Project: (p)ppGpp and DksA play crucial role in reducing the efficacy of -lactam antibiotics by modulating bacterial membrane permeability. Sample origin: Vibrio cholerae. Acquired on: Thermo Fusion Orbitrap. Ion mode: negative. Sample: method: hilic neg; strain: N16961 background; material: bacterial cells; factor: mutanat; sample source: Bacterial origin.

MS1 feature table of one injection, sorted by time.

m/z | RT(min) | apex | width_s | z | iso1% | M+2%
132.012 | 2.62 | 1.4e4 | 11 | - | - | -
185.057 | 2.62 | 1.1e4 | 11 | - | - | -
329.085 | 2.62 | 1.1e4 | 23 | - | - | -
286.925 | 2.62 | 9.7e3 | 27 | - | - | -
219.845 | 2.62 | 8.4e3 | 28 | - | - | -
326.100 | 2.62 | 7.9e3 | 34 | - | - | -
988.108 | 2.62 | 7.3e3 | 32 | - | - | -
986.111 | 2.62 | 7.1e3 | 30 | - | - | -
118.969 | 2.62 | 5.5e3 | 62 | - | - | -
284.894 | 2.65 | 5.2e4 | 27 | - | - | -
92.025 | 2.65 | 2.5e4 | 28 | - | - | -
210.961 | 2.65 | 2.3e4 | 27 | - | - | -
202.987 | 2.65 | 2.0e4 | 23 | - | - | -
192.990 | 2.65 | 1.8e4 | 16 | - | - | -
286.177 | 2.65 | 1.4e4 | 11 | - | - | -
286.891 | 2.65 | 1.2e4 | 27 | - | - | -
358.827 | 2.65 | 9.1e3 | 12 | - | - | -
251.079 | 2.65 | 8.8e3 | 30 | - | - | -
141.092 | 2.65 | 7.5e3 | 185 | - | - | -
194.987 | 2.65 | 7.1e3 | 7 | - | - | -
433.649 | 2.65 | 6.1e3 | 18 | - | - | -
258.819 | 2.65 | 5.7e3 | 14 | - | - | -
294.923 | 2.65 | 5.7e3 | 7 | - | - | -
545.893 | 2.65 | 5.7e3 | 21 | - | - | -
173.005 | 2.68 | 3.8e4 | 27 | - | - | -
398.028 | 2.68 | 2.5e4 | 34 | - | - | -
91.004 | 2.68 | 2.5e4 | 18 | - | - | -
218.993 | 2.68 | 2.4e4 | 18 | - | - | -
120.928 | 2.68 | 2.2e4 | 20 | - | - | -
119.947 | 2.68 | 2.2e4 | 37 | - | - | -
408.057 | 2.68 | 2.0e4 | 16 | - | - | -
289.068 | 2.68 | 1.5e4 | 21 | - | - | -
309.026 | 2.68 | 1.3e4 | 14 | - | - | -
292.925 | 2.68 | 1.3e4 | 12 | - | - | -
130.957 | 2.68 | 1.0e4 | 14 | - | - | -
583.867 | 2.68 | 9.5e3 | 34 | - | - | -
281.055 | 2.68 | 9.4e3 | 18 | - | - | -
607.999 | 2.68 | 8.3e3 | 25 | - | - | -
285.783 | 2.68 | 7.7e3 | 30 | - | - | -
246.938 | 2.68 | 7.2e3 | 23 | - | - | -
432.759 | 2.68 | 7.1e3 | 12 | - | - | -
356.829 | 2.68 | 6.7e3 | 12 | - | - | -
280.812 | 2.68 | 5.4e3 | 12 | - | - | -
100.933 | 2.68 | 4.8e3 | 14 | - | - | -
312.095 | 2.71 | 4.2e4 | 20 | - | - | -
151.026 | 2.71 | 3.0e4 | 7 | - | - | -
155.035 | 2.71 | 3.0e4 | 7 | - | - | -
102.957 | 2.71 | 1.5e4 | 14 | - | - | -
235.983 | 2.71 | 9.5e3 | 16 | - | - | -
690.381 | 2.71 | 8.6e3 | 35 | - | - | -
213.150 | 2.71 | 6.7e3 | 35 | - | - | -
172.011 | 2.71 | 6.4e3 | 25 | - | - | -
511.932 | 2.71 | 6.0e3 | 16 | - | - | -
374.019 | 2.74 | 3.0e4 | 9 | - | - | -
348.026 | 2.74 | 2.7e4 | 9 | - | - | -
130.051 | 2.74 | 1.8e4 | 18 | - | - | -
423.956 | 2.74 | 1.3e4 | 5 | - | - | -
268.793 | 2.74 | 9.6e3 | 14 | - | - | -
199.049 | 2.74 | 9.1e3 | 12 | - | - | -
283.786 | 2.74 | 8.8e3 | 27 | - | - | -
585.864 | 2.74 | 7.9e3 | 30 | - | - | -
211.851 | 2.74 | 4.8e3 | 9 | - | - | -
135.921 | 2.77 | 4.0e4 | 35 | - | - | -
266.090 | 2.77 | 2.9e4 | 28 | - | - | -
323.035 | 2.77 | 1.5e4 | 11 | - | - | -
507.937 | 2.77 | 1.4e4 | 34 | - | - | -
422.072 | 2.77 | 1.3e4 | 34 | - | - | -
316.188 | 2.77 | 1.2e4 | 9 | - | - | -
137.918 | 2.77 | 1.2e4 | 34 | - | - | -
146.966 | 2.77 | 1.0e4 | 34 | - | - | -
266.796 | 2.77 | 9.9e3 | 12 | - | - | -
400.025 | 2.77 | 9.8e3 | 32 | - | - | -
172.061 | 2.77 | 9.6e3 | 27 | - | - | -
300.869 | 2.77 | 9.1e3 | 16 | - | - | -
746.507 | 2.77 | 8.4e3 | 28 | - | - | -
276.825 | 2.77 | 8.3e3 | 14 | - | - | -
162.940 | 2.77 | 7.9e3 | 18 | - | - | -
187.019 | 2.77 | 7.7e3 | 9 | - | - | -
292.838 | 2.77 | 6.2e3 | 16 | - | - | -
192.959 | 2.77 | 5.6e3 | 16 | - | - | -
357.215 | 2.80 | 3.0e4 | 11 | 2 | 23 | -
133.014 | 2.80 | 1.5e4 | 16 | - | - | -
143.978 | 2.80 | 1.0e4 | 37 | - | - | -
196.025 | 2.80 | 9.2e3 | 39 | - | - | -
471.960 | 2.80 | 5.8e3 | 18 | - | - | -
199.038 | 2.83 | 4.9e4 | 9 | - | - | -
99.009 | 2.83 | 4.7e4 | 9 | - | - | -
229.156 | 2.83 | 4.2e4 | 7 | - | - | -
318.029 | 2.83 | 4.1e4 | 5 | - | - | -
336.158 | 2.83 | 3.7e4 | 7 | - | - | -
294.033 | 2.83 | 2.8e4 | 7 | - | - | -
155.071 | 2.83 | 6.2e3 | 44 | - | - | -
102.019 | 2.86 | 3.8e4 | 9 | - | - | -
129.019 | 2.86 | 2.6e4 | 12 | - | - | -
343.199 | 2.86 | 2.2e4 | 9 | - | - | -
250.973 | 2.86 | 1.9e4 | 7 | - | - | -
185.022 | 2.86 | 1.9e4 | 23 | - | - | -
272.162 | 2.86 | 1.8e4 | 7 | - | - | -
193.072 | 2.86 | 1.7e4 | 7 | - | - | -
144.030 | 2.86 | 1.5e4 | 7 | - | - | -
